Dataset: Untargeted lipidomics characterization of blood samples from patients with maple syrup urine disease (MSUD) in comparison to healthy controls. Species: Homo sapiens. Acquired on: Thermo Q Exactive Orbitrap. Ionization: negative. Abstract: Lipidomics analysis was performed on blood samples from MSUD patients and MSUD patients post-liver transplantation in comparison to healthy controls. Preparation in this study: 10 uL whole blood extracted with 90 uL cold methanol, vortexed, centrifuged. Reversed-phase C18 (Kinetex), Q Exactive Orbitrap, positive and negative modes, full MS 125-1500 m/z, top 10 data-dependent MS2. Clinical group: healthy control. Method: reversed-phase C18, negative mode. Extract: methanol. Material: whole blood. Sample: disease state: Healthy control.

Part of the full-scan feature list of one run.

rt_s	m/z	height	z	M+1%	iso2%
176	622.4685	2.6e4	-	-	-
176	289.1293	2.4e4	-	-	-
177	635.4532	2.4e5	1	34	-
177	738.5083	2.0e5	-	-	-
177	559.4735	1.9e5	1	41	-
177	749.5457	1.5e5	-	-	-
177	736.4931	1.4e5	1	36	-
177	616.4711	8.0e4	-	-	-
177	1411.8679	6.3e4	1	63	-
177	848.6021	5.2e4	1	41	-
177	820.6054	4.9e4	-	-	-
177	614.3586	4.3e4	-	-	-
177	505.3329	3.7e4	-	-	-
177	212.9787	3.7e4	-	-	-
177	1153.0898	3.2e4	-	-	-
177	255.2217	3.0e4	-	-	-
177	832.5154	2.5e5	-	-	-
177	758.4981	1.6e5	1	49	-
177	861.5016	1.1e5	-	-	-
177	762.5060	1.0e5	1	51	-
177	669.4510	6.5e4	-	-	-
177	683.5102	5.8e4	1	57	-
177	927.6825	4.8e4	-	-	-
177	651.4483	4.6e4	-	-	-
177	183.0654	2.8e4	-	-	-
177	245.1392	2.7e4	-	-	-
178	642.4871	1.6e5	1	34	-
178	519.3903	1.3e5	1	35	80
178	766.5029	1.1e5	1	46	-
178	818.5917	6.2e4	1	58	-
178	786.5635	5.2e4	-	-	-
178	351.3269	4.3e4	-	-	-
178	1324.1493	3.9e4	-	-	-
178	942.6046	3.7e4	-	-	-
178	709.5284	3.7e4	-	-	-
178	225.1128	2.7e4	-	-	-
178	159.1015	2.3e4	-	-	-
178	213.1128	2.2e4	-	-	-
179	239.0594	2.5e5	-	-	-
179	325.3112	2.4e5	1	30	-
179	1179.7374	2.0e5	1	68	26
179	449.2946	1.9e5	1	36	-
179	884.6023	1.8e5	1	51	-
179	830.4958	9.6e4	-	-	-
179	882.5860	9.6e4	-	-	-
179	873.6696	8.1e4	-	-	-
179	619.4350	7.1e4	-	-	-
179	666.4732	6.3e4	-	-	-
179	471.2618	5.7e4	2	61	-
179	1123.0798	2.3e5	1	32	-
179	1126.0557	7.3e4	-	-	-
179	792.5180	7.3e4	-	-	-
179	297.0470	5.1e4	-	-	-
179	712.4940	4.4e4	-	-	-
179	351.2905	3.9e4	-	-	-
179	1409.8520	3.9e4	1	108	-
179	255.2467	3.1e4	-	-	-
179	225.0247	2.7e4	-	-	-
180	712.5664	2.4e5	1	43	33
180	716.5235	2.3e5	1	44	-
180	806.5339	1.9e5	1	54	-
180	768.5185	1.9e5	1	32	-
180	645.4502	1.6e5	1	35	-
180	719.4661	1.0e5	-	-	-
180	561.4889	1.0e5	1	49	-
180	984.6355	8.4e4	1	82	-
180	676.5891	6.8e4	-	-	-
180	722.5951	6.2e4	-	-	-
180	507.4778	6.1e4	-	-	-
180	727.5113	3.9e4	-	-	-
180	475.3818	3.6e4	-	-	-
180	329.1608	2.3e4	-	-	-
180	714.5081	2.3e5	1	36	-
180	752.4880	1.1e5	-	-	-
180	763.5602	9.7e4	-	-	-
180	871.6544	6.2e4	-	-	-
180	798.5648	5.7e4	-	-	-
180	307.1942	3.7e4	-	-	-
181	841.5695	2.1e5	-	-	-
181	945.5109	8.1e4	-	-	-
181	625.4684	4.4e4	-	-	-
183	721.4795	2.3e5	1	51	-
183	967.5512	1.7e5	1	48	-
183	737.5673	1.3e5	1	55	-
183	659.4672	7.3e4	-	-	-
183	958.5178	6.9e4	-	-	-
184	910.4556	2.1e5	-	-	-
184	926.4698	1.6e5	-	-	-
184	653.4932	1.4e5	-	-	-
184	864.5632	1.3e5	-	-	-
184	928.4669	1.1e5	-	-	-
184	892.5171	1.0e5	-	-	-
184	811.6348	6.9e4	-	-	-
184	341.1958	5.7e4	-	-	-
184	1096.7412	3.4e4	-	-	-
184	150.0007	3.2e4	-	-	-
184	770.5671	3.0e4	-	-	-
184	785.5822	2.5e5	-	-	-
184	770.5339	2.0e5	1	58	-
184	652.4920	1.2e5	-	-	-
184	906.6156	8.6e4	-	-	-
184	849.4882	5.7e4	-	-	-
185	798.9548	1.2e5	2	128	-
185	740.5226	1.1e5	1	46	-
185	705.4860	1.0e5	-	-	-
185	805.6069	1.0e5	-	-	-
185	685.4817	9.2e4	-	-	-
185	387.0263	7.6e4	-	-	-
185	540.4633	7.1e4	-	-	-
185	830.5706	6.4e4	-	-	-
185	937.6309	5.7e4	-	-	-
185	1080.7491	4.7e4	-	-	-
185	224.0273	4.7e4	-	-	-
185	381.3736	4.3e4	-	-	-
185	811.9632	2.2e5	2	96	-
185	858.5253	1.7e5	-	-	-
185	710.4803	1.6e5	-	-	-
185	899.5644	1.5e5	1	54	-
185	681.4860	1.4e5	1	48	-
185	764.6406	1.3e5	-	-	-
185	563.5042	6.2e4	-	-	-
185	539.3259	5.6e4	-	-	-
185	679.5098	4.8e4	-	-	-
185	366.2209	3.6e4	-	-	-
185	567.0066	3.3e4	-	-	-
185	353.2001	3.1e4	-	-	-
185	155.0701	2.9e4	-	-	-
186	871.5710	2.2e5	1	56	-
186	850.5588	1.5e5	-	-	-
186	686.4784	1.4e5	-	-	-
186	784.5135	1.2e5	-	-	-
186	747.4960	9.3e4	-	-	-
186	535.3580	7.6e4	-	-	-
186	803.5927	6.5e4	-	-	-
186	890.7006	5.7e4	-	-	-
186	611.3832	3.7e4	-	-	-
186	639.4843	9.0e4	-	-	-
186	391.3584	7.6e4	-	-	-
187	806.6110	5.7e4	-	-	-
188	834.5855	2.0e5	-	-	-
189	687.5000	1.8e5	-	-	-
189	1495.1319	1.7e5	-	-	-
190	760.5485	2.5e5	-	-	-
190	467.4104	2.2e5	-	-	-
190	236.9708	2.0e5	-	-	-
190	653.4998	1.8e5	-	-	-
190	657.4861	1.7e5	-	-	-
190	690.5621	1.6e5	-	-	-
190	515.3889	1.3e5	-	-	-
190	239.0771	1.1e5	-	-	-
190	696.5713	1.0e5	-	-	-
190	187.0601	9.7e4	-	-	-
190	273.0978	7.3e4	-	-	-
190	425.1854	5.7e4	-	-	-
190	145.0492	4.1e4	-	-	-
192	667.5158	2.5e5	-	-	-
192	533.3518	2.3e5	1	41	-
192	812.5797	2.1e5	-	-	-
192	203.0222	1.7e5	-	-	-
192	293.1791	1.5e5	-	-	-
192	594.3746	1.5e5	-	-	-
192	753.5664	1.4e5	-	-	-
192	710.5185	1.3e5	-	-	-
192	309.1741	1.1e5	-	-	-
192	231.0869	9.7e4	-	-	-
192	183.0114	8.4e4	-	-	-
192	245.1026	8.4e4	-	-	-
192	1488.1111	8.2e4	-	-	-
192	173.0444	8.1e4	-	-	-
192	307.1941	7.4e4	-	-	-
192	259.1184	5.2e4	-	-	-
193	393.3737	1.1e5	-	-	-
193	461.3485	8.3e4	-	-	-
193	625.3992	7.3e4	-	-	-
193	536.4064	7.3e4	-	-	-
193	305.0231	6.5e4	-	-	-
194	1223.7747	1.5e5	-	-	-
194	723.5868	1.5e5	-	-	-
194	481.4263	1.4e5	-	-	-
195	726.5784	2.2e5	1	54	-
195	821.5659	1.9e5	-	-	-
195	838.5964	1.3e5	-	-	-
195	681.5303	8.7e4	-	-	-
197	287.9941	9.8e4	-	-	-
197	221.0662	4.9e4	-	-	-
197	760.5276	2.1e5	-	-	-
197	1460.0724	2.0e5	-	-	-
197	722.6297	1.3e5	-	-	-
197	912.5957	6.2e4	-	-	-
198	695.5470	2.1e5	-	-	-
198	827.9926	1.4e5	-	-	-
198	704.5220	1.4e5	-	-	-
200	878.6276	1.9e5	-	-	-
200	780.5546	1.8e5	-	-	-
200	509.3615	8.7e4	-	-	-
201	928.6272	2.1e5	-	-	-
201	729.5985	1.2e5	-	-	-
201	742.5946	9.4e4	-	-	-
202	1490.1263	2.3e5	1	76	-
202	730.6103	1.8e5	-	-	-
